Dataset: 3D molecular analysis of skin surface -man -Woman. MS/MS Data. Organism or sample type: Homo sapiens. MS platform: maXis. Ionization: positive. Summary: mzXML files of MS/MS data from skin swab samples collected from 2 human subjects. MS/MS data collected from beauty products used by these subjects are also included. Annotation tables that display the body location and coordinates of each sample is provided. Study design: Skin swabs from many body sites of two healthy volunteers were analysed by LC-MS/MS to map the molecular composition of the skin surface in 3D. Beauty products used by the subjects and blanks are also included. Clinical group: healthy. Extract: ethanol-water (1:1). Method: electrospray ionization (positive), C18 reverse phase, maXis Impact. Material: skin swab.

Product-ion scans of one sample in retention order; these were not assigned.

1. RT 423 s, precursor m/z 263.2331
263.233,251
261.132,999
239.232,370
230.129,210
224.101,210
222.145,293
205.788,300
179.190,272
160.137,265
138.115,391
128.104,259
117.143,286
111.102,342

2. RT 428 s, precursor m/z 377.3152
377.317,964
375.325,526
375.263,631
375.182,561
359.299,683
343.224,701
337.109,614
317.238,631
301.256,473
289.271,771
261.152,999
233.170,526
227.198,771
225.220,561
195.116,789
138.134,736

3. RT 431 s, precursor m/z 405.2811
403.291,287
403.094,150
394.214,205
387.231,275
380.804,142
371.802,181
371.298,236
367.237,185
367.112,142
357.194,181
353.727,177
353.072,169
349.194,185
347.274,185
327.280,173
326.273,437
325.271,999
305.186,145
303.184,153
297.156,177
288.710,228
286.182,197
285.195,354
275.200,173
273.174,177
269.858,212
268.168,185
267.161,362
266.703,173
253.079,138
247.231,165
237.147,173
230.229,173
229.213,169
152.814,165
131.006,157

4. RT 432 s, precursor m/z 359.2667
357.280,784
357.248,588
357.107,588
355.785,803
342.300,901
341.307,725
340.355,685
319.219,666
316.912,392
313.161,509
304.200,940
302.761,353
274.082,803
269.159,274
268.298,862
268.067,235
267.266,451
251.183,862
233.949,685
207.046,646
205.050,470
199.019,999

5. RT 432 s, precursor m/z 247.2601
245.182,109
245.138,116
245.092,193
231.935,140
231.212,193
230.211,133
230.154,137
229.988,32
229.216,999
209.064,175
191.181,74
191.142,154
167.138,154

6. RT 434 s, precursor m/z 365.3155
365.317,999
363.286,426
363.244,529
363.203,778
363.161,470
363.074,397
350.349,617
347.307,382
345.222,661
345.167,500
339.163,705
333.302,661
329.228,602
326.158,500
323.178,705
323.010,602
312.183,837
307.220,602
305.235,587
304.144,500
303.277,602
301.143,543
282.144,661
279.968,793
276.119,514
255.138,646
252.048,367
243.096,808
225.077,690
220.071,837
195.139,426
190.054,720
173.074,485
157.100,514
156.977,441
155.007,485

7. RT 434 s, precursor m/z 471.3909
469.442,878
469.402,965
469.369,482
469.316,500
469.270,568
468.431,878
468.394,379
465.316,758
454.905,896
443.299,810
443.173,517
442.327,741
441.127,586
439.356,878
434.738,551
427.758,810
425.674,741
417.310,637
404.294,706
375.217,431
335.140,689
329.260,568
315.172,517
314.275,586
314.218,603
305.159,551
295.198,775
287.152,827
269.123,620
265.136,689
256.223,896
237.760,999
188.100,792
181.122,861
157.082,896

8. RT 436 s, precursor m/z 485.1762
485.176,488
483.541,594
483.327,416
483.100,547
482.829,583
482.303,511
482.235,630
479.132,452
469.312,690
450.239,535
449.783,476
449.335,416
444.766,511
441.314,452
427.358,511
427.255,428
377.162,547
363.191,630
361.172,511
347.308,523
331.934,535
315.175,535
293.177,488
290.257,511
283.174,523
283.140,464
262.307,416
223.056,999
219.183,523
197.112,416
161.025,404
158.833,511
157.082,500
133.098,428
123.115,607
83.067,392

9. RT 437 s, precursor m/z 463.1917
461.296,481
460.524,496
460.268,406
411.222,353
399.852,346
371.099,323
369.289,323
355.068,368
341.203,406
334.225,458
311.265,338
300.073,518
299.067,571
297.084,668
282.047,323
281.044,999
271.192,466
269.182,398
267.008,338
265.013,969
255.220,330
255.153,330
251.172,511
247.174,338
239.165,488
225.059,736
225.040,931
224.059,714
222.991,360
209.033,654
208.025,383
207.034,518
190.999,413
163.039,398
153.090,398
132.103,360

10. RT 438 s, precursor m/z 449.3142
447.290,94
447.259,29
447.111,44
434.307,28
389.133,45
385.229,44
371.348,25
371.305,103
370.754,25
370.433,26
370.300,207
369.354,56
369.296,999
368.265,40
367.063,25
365.878,28
365.026,25
361.071,30
344.753,73
343.007,57
336.763,57
331.191,31
317.217,46
299.270,35
283.169,45
269.243,46
233.067,40
221.994,32
213.249,52
211.072,47
195.080,49
177.164,49
153.144,48
151.085,67
91.928,38

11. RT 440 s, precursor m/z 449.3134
449.316,133
447.541,93
447.312,226
447.271,146
447.179,126
432.347,123
426.129,106
411.206,116
403.278,120
402.356,100
392.174,90
391.859,93
387.326,143
380.354,100
379.338,103
371.299,116
370.300,186
370.211,90
369.293,999
368.995,116
368.330,106
358.078,113
357.205,129
337.223,110
300.359,110
285.180,133
279.143,110
255.134,96
245.067,149
232.136,202
227.067,139
221.138,169
206.103,123
167.107,153
135.080,176
111.083,143

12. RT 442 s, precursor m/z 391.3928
389.210,643
382.200,745
377.336,457
376.301,271
375.271,406
373.219,762
371.322,542
371.261,593
366.266,203
355.267,762
353.277,423
343.291,880
333.168,948
330.300,863
323.249,220
319.283,474
317.238,305
316.154,999
311.367,288
255.198,846
255.058,237
235.180,474
192.796,779
154.996,474

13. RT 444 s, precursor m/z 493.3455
493.343,118
491.782,53
491.356,187
490.307,83
489.957,53
481.269,48
467.318,45
455.328,55
453.301,35
451.354,43
447.089,35
435.347,50
415.346,112
415.263,75
414.324,109
413.319,999
413.222,39
412.809,36
411.169,38
407.180,36
403.154,51
400.780,54
399.259,89
393.131,45
381.359,75
353.674,41
332.042,50
331.183,51
322.309,40
239.115,45
237.220,46
211.089,48
211.054,61
198.831,71
183.114,51
79.926,50

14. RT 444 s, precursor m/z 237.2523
220.209,618
219.206,691
191.040,509
161.212,145
153.127,509
135.112,691
131.085,999
123.113,654
121.089,109
117.096,817
95.084,745

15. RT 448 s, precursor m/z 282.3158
266.262,230
265.279,305
265.251,375
263.234,239
261.236,164
248.243,178
247.240,431
243.232,999
243.177,183
242.835,220
241.230,164
226.213,127
205.195,164
195.183,164
193.198,267
191.181,80
189.156,164
184.172,183
181.127,239
170.152,164
168.159,328
167.174,42
164.147,174
153.161,145
153.125,70
139.156,188
137.128,220
131.106,127
128.147,197
125.093,136
121.094,103
117.094,211
109.102,89
100.077,188
95.084,178

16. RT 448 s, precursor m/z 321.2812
319.142,740
319.112,832
305.834,722
299.880,684
294.159,684
292.687,370
290.027,647
284.190,703
281.169,703
277.210,722
274.063,684
257.093,444
237.055,518
230.254,980
217.240,795
212.120,887
163.110,832
101.007,999

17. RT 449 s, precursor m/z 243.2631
243.266,864
241.170,634
226.219,845
212.132,999
208.214,403
206.203,576
187.168,788
177.164,749
163.148,941
134.976,500
111.125,845
109.100,864
103.078,807
101.055,807

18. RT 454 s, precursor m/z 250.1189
235.208,121
233.076,171
232.209,359
232.076,999
232.030,69
231.213,79
220.077,114
219.036,89
206.166,84
205.087,126
204.102,104
204.075,87
203.182,79
203.071,106
201.887,84
193.156,104
183.837,72
181.065,74
178.068,109
177.067,106
176.060,237
175.140,99
167.867,84
167.138,77
165.076,153
161.134,96
156.893,161
153.132,143
144.041,126
139.111,74
133.098,143
129.029,87
123.113,87
119.088,129
106.034,77
105.033,79

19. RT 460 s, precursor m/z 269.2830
267.184,413
267.158,845
267.126,346
252.241,480
251.241,365
251.047,327
245.959,509
234.251,432
234.226,423
233.225,346
209.226,720
209.099,375
195.172,509
186.186,394
185.147,403
181.158,384
177.164,413
171.139,365
169.156,327
167.143,403
163.148,432
158.119,509
149.131,999
139.113,336
137.097,355
135.117,384
126.940,298
125.099,375
123.119,442
121.104,519
119.949,461
115.076,384
109.064,403
107.085,461
101.103,384
96.092,634

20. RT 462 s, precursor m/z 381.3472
379.799,377
379.278,999
378.362,311
375.950,273
357.175,301
356.198,386
349.320,386
339.163,433
338.203,320
334.950,358
334.153,320
325.224,358
320.205,386
319.198,528
316.884,292
313.196,348
305.718,396
297.218,509
297.177,358
291.183,386
291.044,330
246.983,292
239.032,283
236.024,283
212.990,273
201.029,424
183.788,339
168.027,433
156.963,358
152.999,462
145.101,443
97.103,490

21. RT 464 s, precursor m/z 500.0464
498.362,860
498.314,721
497.967,607
497.351,999
493.329,733
492.993,556
492.662,721
473.318,708
449.277,670
417.904,670
417.253,582
386.464,582
344.757,531
343.324,696
311.255,518
310.182,594
303.912,607
264.181,544
245.135,594
243.142,531
188.095,658
135.119,594

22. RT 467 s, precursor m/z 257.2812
255.185,603
238.221,174
237.212,523
215.207,523
214.133,730
204.845,999
202.193,682
199.956,571
181.173,745
175.017,571
111.077,619

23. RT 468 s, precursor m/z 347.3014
345.211,612
345.078,693
335.201,580
333.230,774
331.278,419
331.224,838
315.666,355
310.974,580
303.277,516
297.088,580
280.268,596
265.930,500
252.844,644
225.958,774
223.090,516
200.783,725
183.192,580
164.116,644
142.027,516
135.008,999
114.888,725

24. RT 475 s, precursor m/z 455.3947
453.814,317
453.759,698
453.359,460
453.323,714
453.246,603
452.349,999
452.112,555
435.228,809
423.312,492
417.196,603
413.234,333
412.219,761
403.678,651
397.278,523
396.267,238
395.321,840
395.272,619
373.198,619
371.127,587
344.276,745
333.208,603
327.925,460
305.958,190
280.708,587
253.877,349
243.217,381
240.166,508
215.174,698
188.149,666
141.066,682
121.100,761
111.081,745

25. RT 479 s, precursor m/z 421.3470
419.333,846
419.267,630
418.388,615
418.307,507
417.395,384
416.469,215
405.335,753
385.260,415
380.284,661
363.176,169
361.309,676
360.179,646
301.205,400
301.111,200
278.037,646
277.032,507
230.199,630
181.076,430
161.136,538
161.098,799
151.094,584
142.075,599
127.897,999

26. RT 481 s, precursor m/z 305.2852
303.110,796
289.166,888
264.035,648
205.084,814
182.848,592
181.116,999
163.110,684
155.964,777
148.910,740
123.110,666

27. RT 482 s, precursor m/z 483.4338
481.925,87
481.356,224
481.297,143
480.369,211
477.549,92
468.330,87
443.126,175
442.132,427
441.130,999
440.130,269
439.132,484
435.527,87
431.355,90
425.333,90
398.223,94
398.088,87
383.332,92
373.235,90
355.320,107
323.125,90
322.878,126
310.673,90
307.224,90
303.718,126
295.003,90
294.231,107
288.277,120
239.975,96
225.005,90
207.141,92
205.090,126
204.088,85
165.071,96
125.099,171
118.986,94
97.096,94

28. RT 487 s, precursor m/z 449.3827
447.364,999
447.336,799
447.313,599
447.238,430
447.116,707
442.093,384
434.290,523
425.969,599
417.217,722
401.358,507
384.253,476
383.310,523
382.302,523
381.302,430
368.196,599
362.248,476
361.964,492
345.171,615
327.176,492
322.703,584
287.207,538
284.713,277
250.852,661
244.214,661
241.194,415
175.148,492

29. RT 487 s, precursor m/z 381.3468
379.369,369
379.330,492
379.303,507
377.797,507
365.334,800
363.268,584
362.309,646
338.335,646
327.187,538
319.344,630
318.956,246
303.087,646
271.791,999
233.049,507
227.853,615
225.779,707
195.005,569
191.795,554
185.004,492
173.131,384
149.127,692
138.827,538
107.049,630
88.862,200

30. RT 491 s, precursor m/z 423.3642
421.287,340
421.254,361
418.298,106
418.265,138
408.361,383
399.785,436
385.240,999
369.319,287
332.285,467
312.851,595
286.947,553
279.316,85
279.229,350
273.177,212
265.949,96
265.239,287
233.188,425
228.990,637
217.102,383
203.176,553
187.222,383
184.112,531
93.084,372

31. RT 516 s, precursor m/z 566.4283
564.357,99
563.361,160
554.380,72
536.335,83
534.364,69
534.129,72
533.857,135
533.370,212
532.855,552
532.358,999
523.417,85
511.349,82
510.847,121
510.348,198
486.383,125
485.380,246
431.905,71
430.927,67
352.252,77
333.190,72
332.692,69
323.730,82
323.236,67
307.248,83
294.702,93
291.157,66
254.239,74
240.234,77
238.990,88
201.252,66
183.101,75
161.114,88
159.119,91
157.172,77
143.938,86
129.059,69

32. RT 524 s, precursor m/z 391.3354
389.302,36
389.219,118
389.174,249
389.105,316
388.301,79
353.371,170
339.247,138
314.317,182
313.310,257
313.277,130
281.061,213
279.186,158
279.155,363
255.264,201
202.994,154
199.232,130
198.225,130
197.226,344
168.037,201
167.032,348
152.035,201
150.027,213
149.054,142
149.023,999
117.089,150
113.133,174

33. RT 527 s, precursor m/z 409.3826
407.200,485
407.147,471
405.915,528
399.999,685
393.052,742
384.112,571
373.772,585
368.306,542
368.264,671
363.149,699
359.800,599
351.279,571
343.254,642
297.252,599
293.149,671
275.923,571
270.975,999
270.322,699
262.233,442
251.062,385
241.917,442
240.061,514
209.044,642
165.096,628
135.003,599
124.925,799
123.145,528

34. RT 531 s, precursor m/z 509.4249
509.430,396
507.428,331
507.394,446
507.372,496
507.331,999
506.378,316
502.083,280
498.362,359
488.592,288
474.105,302
468.794,266
387.254,331
381.314,410
357.106,280
355.270,316
344.250,331
332.680,266
325.180,295
280.257,410
265.248,295
257.193,604
211.016,446
177.089,280
173.978,266

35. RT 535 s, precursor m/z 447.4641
445.385,155
445.316,148
413.287,174
408.100,167
403.362,174
389.341,174
385.358,212
371.345,163
341.348,182
316.367,144
315.338,238
314.313,640
313.308,999
257.269,329
256.267,359
255.267,651
251.183,212
233.171,223
197.226,798
196.950,140
195.119,295
193.197,151
193.148,148
185.050,189
175.133,197
169.194,163
155.179,197
152.099,159
141.164,575
135.004,185
133.080,151
128.149,167
127.148,450
125.130,189
117.091,318
113.132,201

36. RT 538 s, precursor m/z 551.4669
551.468,227
549.420,189
549.367,180
549.250,193
549.213,219
549.133,197
548.400,180
535.498,262
534.488,360
467.369,197
455.332,197
435.351,180
415.332,197
333.185,330
315.267,193
314.263,999
301.284,219
298.267,309
281.271,180
280.264,900
279.711,176
279.208,206
272.256,180
268.262,210
263.237,257
262.249,180
254.880,210
254.253,184
250.182,270
249.114,180
243.881,292
207.172,223
204.833,249
199.170,176
175.135,176
109.066,262

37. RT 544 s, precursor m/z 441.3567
439.513,176
439.414,147
439.336,999
439.247,118
439.214,158
435.664,40
433.999,128
432.657,191
431.896,165
425.382,162
414.230,169
412.114,176
399.156,125
396.227,132
394.747,151
389.223,140
377.375,147
358.029,136
357.179,136
351.298,125
324.894,136
271.004,151
270.977,73
233.192,147
221.150,158
203.176,136
128.950,118

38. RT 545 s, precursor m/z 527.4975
525.290,999
524.853,649
524.596,248
524.350,350
519.158,255
517.668,343
493.421,299
488.835,321
487.212,233
484.379,423
466.493,270
443.307,379
434.352,292
427.313,226
423.262,211
402.990,430
391.244,292
389.318,372
382.297,277
347.225,336
304.144,270
302.127,306
277.218,284
257.189,365
236.140,270
224.188,445
211.127,343
177.110,270
111.123,387
109.097,365

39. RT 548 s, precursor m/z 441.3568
439.330,500
439.288,162
439.248,999
438.688,294
437.926,162
423.364,426
407.352,691
404.101,573
400.238,426
396.211,720
383.282,529
381.286,132
371.149,426
365.694,529
359.148,529
359.042,691
355.191,397
288.953,588
276.115,529
246.114,558
175.942,441
158.963,544

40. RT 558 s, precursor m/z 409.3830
409.381,999
407.459,493
407.078,350
403.968,247
371.227,363
363.065,454
358.140,415
357.327,350
341.923,311
339.770,311
316.117,532
293.184,662
286.105,428
277.047,558
271.068,597
259.000,818
230.736,467
208.045,415
184.956,428
159.009,714
135.048,571
98.097,493
